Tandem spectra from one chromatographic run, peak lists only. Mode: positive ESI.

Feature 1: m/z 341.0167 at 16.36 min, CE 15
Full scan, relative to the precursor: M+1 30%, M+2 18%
103.053 -- 77
109.078 -- 64
124.064 -- 75
141.068 -- 95
147.181 -- 70
155.031 -- 142
171.075 -- 51
190.136 -- 80
202.998 -- 67
219.778 -- 95
238.955 -- 49
240.233 -- 999
241.239 -- 82
252.946 -- 88
258.804 -- 86
267.003 -- 49
278.700 -- 84
296.293 -- 135
296.916 -- 58
297.921 -- 86
304.260 -- 60
324.983 -- 255
324.993 -- 112
325.967 -- 52
326.965 -- 698
327.958 -- 63
327.968 -- 104
341.019 -- 213

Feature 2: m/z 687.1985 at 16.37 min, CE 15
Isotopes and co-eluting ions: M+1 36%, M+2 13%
207.032 -- 362
208.033 -- 123
209.030 -- 189
221.084 -- 427
222.087 -- 293
223.081 -- 242
267.002 -- 301
267.998 -- 222
268.998 -- 285
281.051 -- 127
283.051 -- 164
325.984 -- 136
326.985 -- 223
341.017 -- 403
342.017 -- 569
343.015 -- 999
344.016 -- 276
345.017 -- 126
355.069 -- 284
356.070 -- 236
357.065 -- 477
402.976 -- 129
429.088 -- 168
430.085 -- 149
431.085 -- 516
431.093 -- 260
432.082 -- 281
687.199 -- 280

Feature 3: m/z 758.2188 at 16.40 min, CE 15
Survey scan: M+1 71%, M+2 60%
147.066 -- 254
149.044 -- 62
207.032 -- 192
208.032 -- 42
221.085 -- 276
222.085 -- 54
265.020 -- 41
266.999 -- 110
281.050 -- 999
282.051 -- 244
283.048 -- 124
324.985 -- 62
326.965 -- 166
327.966 -- 48
341.017 -- 462
342.018 -- 102
343.016 -- 70
355.070 -- 155
356.070 -- 52
357.069 -- 45
415.036 -- 159
429.088 -- 123
503.104 -- 110
504.107 -- 57
505.102 -- 50
758.219 -- 115

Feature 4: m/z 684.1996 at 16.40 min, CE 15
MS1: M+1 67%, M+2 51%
147.066 -- 237
207.032 -- 318
208.030 -- 45
221.084 -- 370
223.081 -- 62
266.999 -- 259
268.000 -- 72
281.051 -- 218
282.050 -- 66
283.048 -- 43
324.985 -- 107
325.986 -- 50
341.017 -- 999
342.018 -- 346
343.010 -- 80
343.019 -- 134
355.069 -- 410
356.070 -- 134
357.067 -- 80
386.826 -- 41
400.983 -- 119
401.985 -- 47
429.087 -- 474
430.088 -- 213
431.086 -- 109
684.200 -- 128

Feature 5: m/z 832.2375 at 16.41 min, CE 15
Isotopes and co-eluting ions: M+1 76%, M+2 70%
147.065 -- 173
147.069 -- 41
149.044 -- 45
207.032 -- 198
221.084 -- 523
222.081 -- 55
222.088 -- 53
223.083 -- 59
266.999 -- 357
267.998 -- 77
281.050 -- 771
282.052 -- 189
283.051 -- 89
326.966 -- 127
341.017 -- 270
342.018 -- 94
343.016 -- 61
355.069 -- 999
356.070 -- 381
357.068 -- 171
400.981 -- 52
415.035 -- 134
416.033 -- 49
429.088 -- 97
430.088 -- 42
503.105 -- 74
832.240 -- 169

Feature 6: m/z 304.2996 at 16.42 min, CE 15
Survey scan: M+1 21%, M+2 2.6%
138.071 -- 46
178.966 -- 110
182.092 -- 58
186.815 -- 56
191.002 -- 57
192.979 -- 82
200.109 -- 54
205.016 -- 46
212.237 -- 999
213.241 -- 89
222.935 -- 125
229.073 -- 49
240.947 -- 69
246.136 -- 56
248.987 -- 266
248.995 -- 73
250.969 -- 412
251.137 -- 52
256.134 -- 68
257.166 -- 63
262.179 -- 383
265.019 -- 185
266.997 -- 383
272.160 -- 55
272.166 -- 65
289.194 -- 44
290.172 -- 84
304.298 -- 730

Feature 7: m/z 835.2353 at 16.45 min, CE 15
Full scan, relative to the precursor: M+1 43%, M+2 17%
147.066 -- 197
149.045 -- 127
207.033 -- 340
221.085 -- 848
222.085 -- 386
223.081 -- 370
266.998 -- 527
267.999 -- 229
268.997 -- 259
281.052 -- 892
282.052 -- 567
283.047 -- 562
284.047 -- 203
341.019 -- 340
342.016 -- 213
343.012 -- 209
343.021 -- 162
355.068 -- 999
356.070 -- 857
357.068 -- 935
358.067 -- 259
359.065 -- 121
402.979 -- 127
415.037 -- 136
431.089 -- 142
563.501 -- 227
565.523 -- 147
835.230 -- 303

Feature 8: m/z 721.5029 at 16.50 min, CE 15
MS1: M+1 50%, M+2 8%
115.080 -- 360
147.064 -- 546
184.080 -- 813
186.111 -- 546
199.167 -- 306
221.086 -- 345
245.133 -- 586
264.752 -- 320
281.051 -- 321
286.055 -- 346
326.970 -- 360
339.290 -- 333
405.389 -- 586
468.376 -- 999
495.401 -- 453
520.576 -- 480
562.343 -- 506
565.534 -- 346
596.403 -- 413
598.680 -- 400
617.383 -- 360
690.427 -- 573
694.602 -- 346
704.615 -- 346
704.725 -- 466
705.728 -- 346
721.494 -- 425
721.508 -- 508

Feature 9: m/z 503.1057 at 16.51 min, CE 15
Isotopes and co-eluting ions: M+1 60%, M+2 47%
147.066 -- 413
147.081 -- 82
149.044 -- 181
149.048 -- 73
155.099 -- 100
186.852 -- 47
207.034 -- 150
208.039 -- 48
221.084 -- 74
248.983 -- 158
248.992 -- 48
250.159 -- 44
265.019 -- 259
266.014 -- 71
266.022 -- 72
281.051 -- 999
282.046 -- 91
282.053 -- 257
283.041 -- 50
283.048 -- 200
326.963 -- 243
326.969 -- 83
327.005 -- 46
327.968 -- 138
384.953 -- 74
400.978 -- 221
401.989 -- 53
415.033 -- 82

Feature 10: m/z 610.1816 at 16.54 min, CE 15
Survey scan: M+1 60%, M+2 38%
147.065 -- 137
147.069 -- 61
148.065 -- 58
149.046 -- 47
207.031 -- 66
221.084 -- 430
222.085 -- 125
223.078 -- 40
250.966 -- 53
265.019 -- 77
266.998 -- 668
267.999 -- 243
268.996 -- 81
281.050 -- 433
282.055 -- 52
283.047 -- 95
285.014 -- 46
326.965 -- 76
355.069 -- 999
356.071 -- 343
357.067 -- 186
400.982 -- 253
401.985 -- 55
402.989 -- 64
415.035 -- 52
610.180 -- 129

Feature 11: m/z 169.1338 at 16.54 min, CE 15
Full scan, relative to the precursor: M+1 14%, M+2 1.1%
127.054 -- 451
134.088 -- 256
141.141 -- 451
164.054 -- 628
169.131 -- 999

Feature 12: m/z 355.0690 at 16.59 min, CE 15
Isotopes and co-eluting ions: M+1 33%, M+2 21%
103.076 -- 54
108.860 -- 49
178.966 -- 156
207.998 -- 53
222.936 -- 189
224.944 -- 50
250.969 -- 743
251.966 -- 196
252.961 -- 59
267.000 -- 999
267.997 -- 266
268.979 -- 110
268.996 -- 177
269.993 -- 79
296.293 -- 58
296.921 -- 51
302.001 -- 45
324.985 -- 225
325.962 -- 64
325.979 -- 45
326.968 -- 198
339.181 -- 76
339.192 -- 62
340.229 -- 62
341.019 -- 178
348.736 -- 48
355.065 -- 79
355.074 -- 44

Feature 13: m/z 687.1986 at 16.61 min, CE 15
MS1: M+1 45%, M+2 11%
147.067 -- 263
207.032 -- 519
209.030 -- 246
221.084 -- 314
222.086 -- 161
223.079 -- 166
266.996 -- 208
267.994 -- 126
268.998 -- 193
281.051 -- 339
282.048 -- 135
283.050 -- 138
324.984 -- 147
341.018 -- 871
342.021 -- 474
343.015 -- 999
344.014 -- 294
355.072 -- 327
356.070 -- 185
357.062 -- 235
357.071 -- 324
402.978 -- 134
429.089 -- 189
430.082 -- 180
431.086 -- 646
432.083 -- 426
432.091 -- 160
687.205 -- 204

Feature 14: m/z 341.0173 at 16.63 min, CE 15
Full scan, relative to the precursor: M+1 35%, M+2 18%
106.075 -- 72
110.106 -- 51
121.064 -- 77
187.044 -- 61
218.123 -- 68
218.199 -- 61
226.184 -- 68
234.102 -- 77
240.232 -- 999
241.234 -- 133
267.027 -- 63
267.995 -- 68
279.002 -- 58
282.052 -- 77
282.065 -- 110
294.943 -- 52
296.297 -- 107
296.917 -- 66
296.924 -- 57
296.936 -- 56
297.289 -- 54
304.750 -- 138
324.987 -- 153
325.960 -- 114
325.989 -- 105
326.288 -- 152
326.966 -- 989
327.967 -- 155

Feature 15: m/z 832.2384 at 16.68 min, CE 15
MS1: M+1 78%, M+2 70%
147.065 -- 135
149.045 -- 43
207.032 -- 210
221.084 -- 392
222.084 -- 92
266.999 -- 365
268.001 -- 60
268.995 -- 46
281.051 -- 702
282.051 -- 174
283.049 -- 89
326.965 -- 123
341.017 -- 283
342.016 -- 120
343.013 -- 40
355.069 -- 999
356.070 -- 302
357.061 -- 57
357.071 -- 152
400.985 -- 108
401.985 -- 50
415.035 -- 134
416.034 -- 43
429.086 -- 86
503.104 -- 59
832.238 -- 152

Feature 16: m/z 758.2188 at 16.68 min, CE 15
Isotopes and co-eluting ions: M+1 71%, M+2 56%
147.065 -- 260
149.045 -- 56
207.032 -- 201
208.034 -- 42
221.085 -- 303
222.086 -- 58
265.020 -- 47
266.998 -- 115
281.051 -- 999
282.052 -- 222
283.049 -- 144
324.984 -- 47
326.965 -- 145
341.017 -- 447
342.019 -- 129
343.017 -- 79
355.070 -- 158
356.070 -- 51
357.067 -- 51
415.035 -- 163
416.036 -- 41
417.033 -- 41
429.086 -- 130
430.086 -- 46
503.107 -- 127
758.223 -- 97

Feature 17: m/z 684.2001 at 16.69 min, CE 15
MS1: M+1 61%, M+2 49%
147.066 -- 244
149.044 -- 75
207.032 -- 312
208.032 -- 65
221.085 -- 356
222.087 -- 81
225.043 -- 47
267.000 -- 287
267.999 -- 72
268.996 -- 54
281.051 -- 238
282.054 -- 59
324.985 -- 129
325.986 -- 51
341.017 -- 999
342.017 -- 265
343.016 -- 231
355.069 -- 329
356.070 -- 114
357.069 -- 54
400.983 -- 135
401.983 -- 50
429.088 -- 438
430.088 -- 185
431.088 -- 105
684.199 -- 155

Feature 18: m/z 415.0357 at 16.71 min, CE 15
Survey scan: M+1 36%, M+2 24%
147.065 -- 40
149.026 -- 55
296.916 -- 56
326.966 -- 999
327.958 -- 76
327.966 -- 202
328.963 -- 139
384.948 -- 182
385.948 -- 42
399.007 -- 68
400.988 -- 99
415.032 -- 57

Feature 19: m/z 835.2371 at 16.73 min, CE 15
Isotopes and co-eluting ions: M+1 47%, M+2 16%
147.066 -- 342
148.065 -- 101
149.045 -- 85
207.034 -- 213
208.032 -- 92
209.028 -- 155
221.085 -- 500
222.085 -- 315
223.081 -- 139
266.994 -- 145
267.000 -- 247
268.001 -- 150
268.999 -- 260
281.050 -- 929
282.051 -- 552
283.047 -- 319
326.964 -- 87
341.020 -- 140
342.018 -- 161
343.015 -- 184
355.069 -- 999
356.070 -- 663
357.066 -- 722
358.067 -- 183
417.030 -- 127
432.083 -- 94
563.500 -- 94
835.241 -- 277

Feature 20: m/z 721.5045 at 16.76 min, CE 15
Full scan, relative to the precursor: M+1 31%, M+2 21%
163.925 -- 315
165.125 -- 77
179.184 -- 83
199.173 -- 93
210.148 -- 64
228.202 -- 72
251.047 -- 83
256.230 -- 77
264.269 -- 112
281.047 -- 61
281.055 -- 80
308.292 -- 147
334.058 -- 88
357.158 -- 999
405.217 -- 67
412.411 -- 59
429.323 -- 80
438.354 -- 59
451.389 -- 59
454.357 -- 88
485.391 -- 72
494.379 -- 83
504.172 -- 125
533.144 -- 59
561.391 -- 125
694.597 -- 69
705.722 -- 91
721.504 -- 74

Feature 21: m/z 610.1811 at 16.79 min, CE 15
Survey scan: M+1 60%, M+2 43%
147.066 -- 343
149.044 -- 51
207.032 -- 88
221.084 -- 518
222.084 -- 154
223.083 -- 73
265.020 -- 42
266.999 -- 788
268.000 -- 188
268.997 -- 121
281.052 -- 629
282.049 -- 151
283.046 -- 84
283.057 -- 42
283.265 -- 44
326.968 -- 133
355.070 -- 999
356.071 -- 386
357.059 -- 44
357.068 -- 169
358.072 -- 45
384.955 -- 50
400.984 -- 160
401.983 -- 110
415.036 -- 90
416.036 -- 49
569.342 -- 88
610.185 -- 80

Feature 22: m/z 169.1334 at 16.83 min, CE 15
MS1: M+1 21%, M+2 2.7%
113.072 -- 246
127.054 -- 688
156.082 -- 324
169.134 -- 999

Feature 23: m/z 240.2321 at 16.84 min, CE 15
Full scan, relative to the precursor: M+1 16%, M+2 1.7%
110.106 -- 154
115.003 -- 147
123.080 -- 146
156.116 -- 323
161.095 -- 103
164.110 -- 118
168.105 -- 309
169.075 -- 147
169.100 -- 162
170.098 -- 234
171.095 -- 272
181.171 -- 360
190.997 -- 185
191.001 -- 168
191.890 -- 103
192.000 -- 561
192.983 -- 176
192.994 -- 110
202.999 -- 118
204.173 -- 448
211.054 -- 118
222.007 -- 140
225.141 -- 162
226.086 -- 426
227.009 -- 176
240.233 -- 999

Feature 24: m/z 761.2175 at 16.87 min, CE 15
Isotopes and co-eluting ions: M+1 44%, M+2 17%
147.066 -- 431
149.063 -- 130
207.031 -- 319
208.033 -- 126
209.029 -- 123
221.084 -- 326
222.086 -- 98
223.084 -- 129
281.051 -- 999
282.050 -- 609
283.049 -- 699
284.049 -- 237
285.044 -- 90
326.965 -- 121
328.966 -- 107
341.016 -- 291
342.019 -- 295
343.015 -- 563
355.072 -- 110
356.071 -- 193
357.071 -- 201
415.037 -- 107
417.033 -- 135
429.087 -- 115
430.087 -- 128
431.086 -- 177
505.100 -- 105
761.219 -- 190

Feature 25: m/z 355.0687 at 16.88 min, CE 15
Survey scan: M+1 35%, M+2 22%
178.963 -- 145
222.938 -- 70
250.967 -- 626
251.965 -- 114
251.973 -- 52
252.964 -- 67
253.960 -- 40
266.999 -- 999
267.996 -- 150
268.995 -- 98
294.943 -- 54
324.981 -- 78
324.989 -- 75
325.980 -- 60
326.972 -- 95
339.186 -- 43
340.200 -- 47
341.020 -- 61

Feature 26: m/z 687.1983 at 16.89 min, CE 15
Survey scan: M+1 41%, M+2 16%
125.999 -- 94
147.067 -- 255
207.033 -- 264
208.035 -- 101
209.030 -- 137
221.084 -- 290
222.084 -- 140
223.082 -- 184
266.999 -- 147
268.000 -- 166
268.995 -- 95
281.054 -- 119
282.050 -- 112
283.044 -- 99
341.016 -- 559
342.018 -- 439
343.016 -- 999
344.016 -- 226
355.067 -- 238
356.070 -- 179
357.069 -- 319
358.070 -- 132
401.983 -- 95
402.978 -- 114
430.087 -- 119
431.085 -- 513
432.088 -- 226
687.205 -- 121

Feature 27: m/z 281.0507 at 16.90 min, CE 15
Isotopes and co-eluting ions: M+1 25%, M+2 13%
178.961 -- 227
179.002 -- 227
179.966 -- 171
191.001 -- 366
192.981 -- 289
201.047 -- 161
202.049 -- 327
203.050 -- 139
205.017 -- 220
207.033 -- 303
222.935 -- 176
248.989 -- 999
249.993 -- 426
250.965 -- 454
250.970 -- 246
250.985 -- 185
251.300 -- 106
251.968 -- 285
252.947 -- 174
265.011 -- 170
265.021 -- 781
266.015 -- 229
266.022 -- 128
266.994 -- 190
267.002 -- 524
267.014 -- 128
268.981 -- 144
281.047 -- 460

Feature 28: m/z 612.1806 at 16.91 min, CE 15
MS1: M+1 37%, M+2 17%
147.066 -- 427
149.065 -- 128
221.085 -- 569
222.087 -- 203
223.083 -- 247
248.985 -- 131
266.022 -- 192
266.998 -- 999
267.998 -- 542
268.997 -- 780
269.998 -- 363
281.048 -- 519
281.057 -- 159
282.049 -- 230
282.054 -- 164
283.051 -- 731
326.968 -- 129
355.065 -- 440
355.073 -- 390
356.068 -- 903
357.057 -- 150
357.071 -- 828
358.063 -- 264
400.986 -- 213
401.981 -- 274
401.992 -- 120
402.978 -- 215
612.174 -- 178

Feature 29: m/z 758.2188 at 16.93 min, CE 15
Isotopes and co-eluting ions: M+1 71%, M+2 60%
147.066 -- 221
149.045 -- 79
207.032 -- 188
208.032 -- 42
221.085 -- 284
222.086 -- 51
265.020 -- 45
267.000 -- 116
281.051 -- 999
282.052 -- 252
283.049 -- 143
324.987 -- 47
326.965 -- 150
328.961 -- 41
341.017 -- 394
342.017 -- 119
343.016 -- 69
355.069 -- 182
356.069 -- 47
415.034 -- 156
417.032 -- 57
429.086 -- 157
430.087 -- 47
503.105 -- 131
504.105 -- 63
505.103 -- 52
758.216 -- 140

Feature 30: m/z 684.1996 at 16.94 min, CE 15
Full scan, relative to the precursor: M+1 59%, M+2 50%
147.066 -- 179
149.045 -- 61
207.033 -- 359
208.034 -- 65
209.030 -- 41
221.085 -- 319
222.085 -- 86
223.081 -- 45
225.043 -- 43
266.994 -- 99
266.999 -- 286
268.994 -- 42
281.050 -- 266
324.981 -- 70
324.989 -- 91
341.018 -- 999
342.017 -- 314
343.015 -- 195
355.069 -- 342
356.070 -- 129
357.067 -- 80
400.984 -- 159
401.982 -- 51
429.088 -- 412
430.088 -- 167
431.086 -- 93
684.199 -- 95

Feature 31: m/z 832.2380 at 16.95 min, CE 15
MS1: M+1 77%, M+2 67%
147.066 -- 206
149.045 -- 63
207.032 -- 146
221.084 -- 516
222.084 -- 111
223.082 -- 46
266.999 -- 369
267.999 -- 65
268.995 -- 40
281.051 -- 779
282.051 -- 175
283.047 -- 70
324.985 -- 44
326.965 -- 98
341.016 -- 205
341.023 -- 69
342.017 -- 78
343.016 -- 66
355.069 -- 999
356.069 -- 339
357.068 -- 137
400.982 -- 110
415.035 -- 112
429.087 -- 102
503.103 -- 60
832.240 -- 148

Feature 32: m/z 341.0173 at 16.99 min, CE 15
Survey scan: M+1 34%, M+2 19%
109.102 -- 52
119.084 -- 71
190.124 -- 52
212.073 -- 83
230.192 -- 45
232.116 -- 41
236.950 -- 43
240.232 -- 999
241.132 -- 49
241.240 -- 71
245.887 -- 43
266.226 -- 43
269.043 -- 45
292.128 -- 46
294.944 -- 55
296.297 -- 152
296.918 -- 109
312.236 -- 46
316.230 -- 74
324.987 -- 72
325.986 -- 168
326.180 -- 74
326.259 -- 45
326.297 -- 72
326.963 -- 594
326.974 -- 81
327.965 -- 428
328.981 -- 41

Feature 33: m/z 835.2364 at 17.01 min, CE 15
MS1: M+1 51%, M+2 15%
147.066 -- 275
149.045 -- 121
149.062 -- 168
207.030 -- 305
221.084 -- 649
222.082 -- 135
222.088 -- 106
223.082 -- 309
266.998 -- 373
267.995 -- 102
268.000 -- 222
268.997 -- 232
281.051 -- 877
282.052 -- 375
283.049 -- 425
341.016 -- 150
342.017 -- 280
343.012 -- 183
355.069 -- 999
356.064 -- 298
356.072 -- 561
357.066 -- 801
358.065 -- 215
358.074 -- 103
359.066 -- 134
415.033 -- 113
417.035 -- 143
835.235 -- 243

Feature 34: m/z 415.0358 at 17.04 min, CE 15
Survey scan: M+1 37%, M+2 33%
147.064 -- 48
149.026 -- 56
312.214 -- 44
326.965 -- 999
327.093 -- 42
327.969 -- 324
328.964 -- 262
384.945 -- 146
384.956 -- 144
398.366 -- 52
400.975 -- 57
400.982 -- 63
415.033 -- 185

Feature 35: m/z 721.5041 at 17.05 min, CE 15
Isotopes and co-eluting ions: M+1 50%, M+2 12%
141.089 -- 240
192.118 -- 280
195.103 -- 230
207.026 -- 270
221.084 -- 500
225.160 -- 240
255.232 -- 340
324.196 -- 440
394.221 -- 300
411.356 -- 470
415.035 -- 519
420.242 -- 480
420.321 -- 250
422.384 -- 320
423.353 -- 300
467.386 -- 270
468.363 -- 290
483.380 -- 340
513.300 -- 240
551.329 -- 350
569.363 -- 250
608.386 -- 290
662.563 -- 230
671.623 -- 330
705.512 -- 350
706.703 -- 529
719.937 -- 300
721.505 -- 999

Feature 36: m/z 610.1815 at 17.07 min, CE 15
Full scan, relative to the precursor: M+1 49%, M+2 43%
147.065 -- 176
149.045 -- 41
207.031 -- 77
221.085 -- 493
222.087 -- 74
223.080 -- 41
248.987 -- 59
265.019 -- 61
266.994 -- 200
266.999 -- 534
267.999 -- 197
268.996 -- 139
281.051 -- 505
282.046 -- 45
282.052 -- 128
285.010 -- 44
326.968 -- 74
327.969 -- 46
355.069 -- 999
356.071 -- 386
357.068 -- 249
384.952 -- 51
400.984 -- 237
401.985 -- 99
402.984 -- 70
415.031 -- 41
415.038 -- 69
610.175 -- 42

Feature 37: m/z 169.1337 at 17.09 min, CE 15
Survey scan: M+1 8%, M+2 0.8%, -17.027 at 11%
111.059 -- 580
125.046 -- 935
128.061 -- 999
132.065 -- 935
145.079 -- 741
146.084 -- 902
152.066 -- 870
152.090 -- 677
157.087 -- 774
167.057 -- 483
169.131 -- 806

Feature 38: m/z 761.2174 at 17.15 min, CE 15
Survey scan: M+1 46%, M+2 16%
147.065 -- 488
148.064 -- 140
149.045 -- 139
207.033 -- 342
208.034 -- 143
209.030 -- 191
221.083 -- 336
221.089 -- 130
281.047 -- 558
281.053 -- 648
282.051 -- 774
283.049 -- 999
284.048 -- 205
326.964 -- 236
328.963 -- 235
341.016 -- 528
342.017 -- 312
343.017 -- 459
344.015 -- 248
356.070 -- 221
357.070 -- 125
416.037 -- 169
417.036 -- 181
430.087 -- 137
432.082 -- 134
504.110 -- 166
505.107 -- 221
761.219 -- 363

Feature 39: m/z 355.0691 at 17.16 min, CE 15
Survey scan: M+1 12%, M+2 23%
178.963 -- 46
182.036 -- 141
222.935 -- 183
239.066 -- 148
250.966 -- 557
251.967 -- 106
252.957 -- 49
266.999 -- 999
267.998 -- 138
268.979 -- 62
268.995 -- 71
285.007 -- 59
324.982 -- 91
324.988 -- 216
325.991 -- 42
339.185 -- 49
341.020 -- 100
355.069 -- 72

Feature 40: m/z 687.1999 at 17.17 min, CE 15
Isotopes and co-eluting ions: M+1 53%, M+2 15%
147.066 -- 286
148.065 -- 149
207.033 -- 386
208.033 -- 154
209.031 -- 227
221.084 -- 250
222.084 -- 120
223.084 -- 112
267.000 -- 198
268.000 -- 156
268.998 -- 220
281.050 -- 277
282.050 -- 103
283.047 -- 146
325.990 -- 88
341.018 -- 550
342.017 -- 456
343.014 -- 999
344.018 -- 208
345.015 -- 104
355.073 -- 159
356.068 -- 223
357.062 -- 150
357.069 -- 179
430.087 -- 98
431.087 -- 516
432.087 -- 306
687.196 -- 120

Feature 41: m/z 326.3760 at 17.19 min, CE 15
122.103 -- 280
133.099 -- 221
136.077 -- 167
140.001 -- 118
146.093 -- 118
152.064 -- 265
167.088 -- 118
168.057 -- 226
175.015 -- 255
175.115 -- 138
182.169 -- 118
182.193 -- 167
186.219 -- 210
190.001 -- 201
192.985 -- 196
200.106 -- 211
226.076 -- 167
233.752 -- 123
234.037 -- 142
236.953 -- 128
250.964 -- 236
253.110 -- 128
267.126 -- 133
267.162 -- 138
296.917 -- 211
311.165 -- 167
326.373 -- 839
326.381 -- 999

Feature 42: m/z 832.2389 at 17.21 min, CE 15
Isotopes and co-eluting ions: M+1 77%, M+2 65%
147.062 -- 56
147.066 -- 134
207.033 -- 176
221.085 -- 416
222.086 -- 89
266.999 -- 289
267.998 -- 63
281.051 -- 682
282.052 -- 170
283.048 -- 114
326.966 -- 112
341.017 -- 241
342.017 -- 53
355.069 -- 999
356.070 -- 288
357.065 -- 195
400.978 -- 45
400.987 -- 49
401.985 -- 44
415.037 -- 103
416.032 -- 47
429.088 -- 113
503.104 -- 45
832.239 -- 152

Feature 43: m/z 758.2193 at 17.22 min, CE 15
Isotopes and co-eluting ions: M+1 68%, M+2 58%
147.066 -- 230
149.045 -- 76
207.032 -- 189
221.084 -- 261
222.085 -- 40
266.999 -- 102
281.051 -- 999
282.052 -- 261
283.049 -- 126
324.987 -- 52
326.966 -- 144
341.018 -- 509
342.018 -- 154
343.015 -- 113
355.070 -- 186
356.069 -- 66
415.035 -- 148
416.035 -- 62
417.031 -- 42
429.088 -- 126
430.087 -- 58
503.104 -- 158
504.107 -- 61
758.217 -- 134

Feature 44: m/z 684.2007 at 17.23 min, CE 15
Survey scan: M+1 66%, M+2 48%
147.065 -- 238
148.065 -- 51
149.044 -- 61
207.033 -- 364
208.033 -- 70
221.085 -- 415
222.086 -- 79
266.999 -- 363
268.001 -- 79
281.050 -- 216
281.057 -- 78
282.052 -- 56
283.050 -- 52
324.986 -- 148
341.017 -- 999
342.017 -- 347
343.015 -- 206
355.069 -- 316
356.070 -- 116
357.069 -- 65
400.982 -- 143
401.984 -- 47
402.985 -- 48
429.087 -- 479
430.083 -- 86
430.093 -- 109
431.083 -- 83
684.198 -- 90

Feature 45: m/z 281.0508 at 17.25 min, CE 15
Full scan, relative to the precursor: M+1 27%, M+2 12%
178.965 -- 88
178.971 -- 80
179.001 -- 148
180.081 -- 91
190.999 -- 143
192.980 -- 93
201.046 -- 224
202.050 -- 294
205.016 -- 258
206.096 -- 73
208.032 -- 166
208.115 -- 71
211.901 -- 111
212.057 -- 143
218.007 -- 566
218.852 -- 999
219.059 -- 371
222.939 -- 127
248.988 -- 625
248.998 -- 90
249.986 -- 184
250.967 -- 486
251.964 -- 67
265.018 -- 232
266.025 -- 91
266.999 -- 254
268.979 -- 83
281.054 -- 172

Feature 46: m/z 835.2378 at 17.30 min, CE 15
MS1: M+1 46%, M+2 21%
147.066 -- 245
149.046 -- 75
207.032 -- 191
208.029 -- 92
221.085 -- 505
222.084 -- 307
223.079 -- 205
266.999 -- 434
267.997 -- 169
268.993 -- 132
281.051 -- 780
282.052 -- 458
283.049 -- 474
284.046 -- 170
327.965 -- 78
328.958 -- 88
341.017 -- 259
342.018 -- 147
343.014 -- 211
355.069 -- 918
356.069 -- 637
357.068 -- 999
358.069 -- 342
401.983 -- 126
417.039 -- 120
418.031 -- 82
431.089 -- 102
835.231 -- 294

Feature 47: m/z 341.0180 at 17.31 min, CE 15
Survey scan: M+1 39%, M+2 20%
109.102 -- 43
119.086 -- 72
123.078 -- 80
239.972 -- 42
240.231 -- 999
240.238 -- 255
281.048 -- 147
296.289 -- 189
296.295 -- 128
296.921 -- 62
321.392 -- 53
324.986 -- 142
325.983 -- 53
325.990 -- 69
326.965 -- 764
327.963 -- 65
327.970 -- 74
341.021 -- 62

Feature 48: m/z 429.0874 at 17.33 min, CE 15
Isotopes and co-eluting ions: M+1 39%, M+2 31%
128.061 -- 118
147.067 -- 485
149.046 -- 145
149.062 -- 150
162.131 -- 108
165.089 -- 105
199.038 -- 148
207.033 -- 119
258.219 -- 116
297.086 -- 105
311.288 -- 152
311.297 -- 483
312.293 -- 103
312.304 -- 96
324.981 -- 94
324.991 -- 367
325.330 -- 228
325.997 -- 155
326.962 -- 233
326.969 -- 266
326.979 -- 110
338.383 -- 164
341.018 -- 999
342.019 -- 462
389.802 -- 129
400.993 -- 101
415.038 -- 105
429.089 -- 118

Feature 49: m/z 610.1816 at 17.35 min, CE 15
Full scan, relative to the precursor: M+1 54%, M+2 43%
147.065 -- 232
207.032 -- 89
221.084 -- 456
222.085 -- 95
265.017 -- 41
266.999 -- 727
267.999 -- 158
268.999 -- 63
281.051 -- 380
282.051 -- 125
283.048 -- 59
326.963 -- 70
326.969 -- 58
355.070 -- 999
356.069 -- 359
357.066 -- 241
400.983 -- 297
401.986 -- 60
402.980 -- 54
415.035 -- 57

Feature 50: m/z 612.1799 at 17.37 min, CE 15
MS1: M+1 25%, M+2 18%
122.073 -- 196
147.065 -- 270
149.065 -- 156
221.084 -- 569
222.082 -- 114
222.088 -- 175
230.186 -- 300
265.020 -- 186
266.999 -- 561
267.007 -- 126
267.999 -- 362
268.999 -- 483
269.997 -- 123
281.054 -- 417
282.051 -- 309
283.049 -- 293
283.262 -- 121
327.966 -- 117
355.070 -- 857
356.070 -- 999
357.062 -- 324
357.072 -- 453
358.071 -- 202
400.984 -- 142
401.983 -- 112
402.980 -- 470
402.991 -- 170
612.189 -- 149

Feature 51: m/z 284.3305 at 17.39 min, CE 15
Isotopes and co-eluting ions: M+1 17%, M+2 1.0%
110.058 -- 38
134.993 -- 38
139.136 -- 26
164.952 -- 27
175.120 -- 30
180.958 -- 30
183.032 -- 40
184.107 -- 29
195.114 -- 32
199.915 -- 34
204.985 -- 26
224.915 -- 27
233.011 -- 36
240.234 -- 53
240.271 -- 27
241.238 -- 25
250.968 -- 158
251.968 -- 75
252.946 -- 104
252.962 -- 40
266.016 -- 30
267.001 -- 100
267.164 -- 39
267.198 -- 58
268.973 -- 30
268.999 -- 52
271.989 -- 25
284.331 -- 999

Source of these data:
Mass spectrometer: Waters SYNAPT G2-S
